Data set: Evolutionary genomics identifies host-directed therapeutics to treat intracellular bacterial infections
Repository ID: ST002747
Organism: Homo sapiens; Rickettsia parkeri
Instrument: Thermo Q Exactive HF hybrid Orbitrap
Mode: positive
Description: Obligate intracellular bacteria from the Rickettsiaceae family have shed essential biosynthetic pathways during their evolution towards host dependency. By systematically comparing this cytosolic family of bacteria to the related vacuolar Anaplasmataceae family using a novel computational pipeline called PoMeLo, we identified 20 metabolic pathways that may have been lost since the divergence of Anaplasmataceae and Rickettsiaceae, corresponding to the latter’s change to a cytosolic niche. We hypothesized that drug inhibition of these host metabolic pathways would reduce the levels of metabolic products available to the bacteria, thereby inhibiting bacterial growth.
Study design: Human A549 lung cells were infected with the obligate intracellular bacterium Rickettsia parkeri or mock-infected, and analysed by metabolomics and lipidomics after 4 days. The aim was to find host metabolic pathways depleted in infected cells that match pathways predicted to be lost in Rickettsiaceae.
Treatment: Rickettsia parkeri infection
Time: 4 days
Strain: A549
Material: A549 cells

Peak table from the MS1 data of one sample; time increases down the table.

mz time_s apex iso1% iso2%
846.6359 405 1.2e6 57 -
877.6874 405 1.1e6 - -
750.5599 406 5.2e6 53 -
609.5246 406 3.7e6 49 -
311.2369 406 2.4e6 - -
665.4907 406 1.8e6 48 -
667.5274 406 1.7e6 53 -
293.2260 406 9.9e5 - -
649.5167 406 1.0e7 41 12
764.5747 406 5.8e6 56 -
385.2736 406 3.2e6 - -
675.5327 406 1.7e6 - -
728.6552 406 1.1e6 - -
1276.0452 406 1.0e6 86 -
794.6426 407 7.4e6 61 -
624.5568 407 2.6e6 39 -
653.5504 407 4.1e6 44 -
858.7051 408 4.1e6 60 15
752.5578 408 2.6e6 44 -
1504.2060 408 2.3e6 97 50
796.6637 408 1.6e6 - -
799.6727 408 7.3e6 - -
1531.2255 408 4.1e6 54 24
916.6793 408 2.1e6 60 -
1487.1612 408 1.3e6 - -
301.7963 408 2.8e6 - -
610.5407 408 1.1e6 - -
762.6364 409 1.1e7 54 14
1460.1420 409 4.0e6 87 45
589.5550 409 2.4e6 48 -
1573.2639 409 1.4e6 - -
942.6962 409 1.3e6 79 -
1565.2327 409 9.5e5 - -
768.5895 409 4.3e6 51 -
1529.1756 409 1.3e6 - -
1587.3157 410 3.4e6 108 54
813.2443 410 3.2e6 54 -
815.1071 410 2.2e6 - -
872.7407 410 1.6e6 - -
814.0554 410 1.3e6 - -
781.5942 411 5.4e6 - -
814.7786 411 5.4e6 30 -
707.5781 411 1.6e6 - -
686.5710 411 4.4e6 58 -
1568.2476 411 1.2e6 - -
812.3471 411 3.2e6 - -
815.0001 411 3.1e6 56 -
1517.2377 411 2.7e6 128 101
871.7354 411 2.7e6 - -
807.2413 411 1.2e6 - -
820.2480 411 1.0e6 - -
820.2061 411 9.8e5 - -
1232.0174 411 9.4e5 - -
780.5911 412 9.5e6 - -
301.7923 412 4.6e6 - -
814.2609 412 2.6e6 195 -
972.7351 412 2.2e6 63 -
791.6783 412 1.8e6 - -
1593.2664 412 1.4e6 85 -
880.6778 412 1.4e6 - -
801.6165 412 9.8e5 - -
1231.5130 412 1.3e6 - -
946.7197 412 1.1e6 - -
706.5756 413 4.1e6 - -
1569.2669 413 3.3e6 79 63
787.2642 413 1.3e6 - -
818.6933 413 1.2e6 - -
1574.3321 414 2.7e6 124 66
1578.2994 414 1.4e6 - -
1520.2504 414 1.3e6 - -
809.6502 414 5.6e6 48 17
1548.2321 414 1.0e6 - -
796.6203 414 8.9e5 - -
646.5975 414 2.1e6 60 -
786.6377 415 7.5e6 - -
662.6066 415 2.6e6 47 -
611.5611 415 1.3e6 - -
651.5531 415 1.1e6 - -
736.6445 415 9.1e5 - -
873.6407 415 1.0e7 - -
812.6543 415 4.7e6 - -
636.5917 415 2.0e6 - -
645.5449 415 1.3e6 - -
419.3520 416 6.4e6 33 -
531.4775 416 2.9e6 49 -
644.5975 416 1.6e6 33 -
618.5821 416 1.5e6 37 -
641.5116 416 1.2e6 - -
812.6154 416 1.2e6 - -
576.5354 416 1.7e6 - -
569.4334 416 1.1e6 - -
874.6997 417 4.1e6 54 -
874.6425 417 3.1e6 - -
848.6246 417 2.4e6 - -
718.5748 417 1.5e6 - -
1572.2361 417 1.3e6 106 -
855.6961 417 9.5e5 - -
944.7103 417 1.2e6 - -
764.6426 417 9.7e5 - -
838.6296 418 5.9e6 48 15
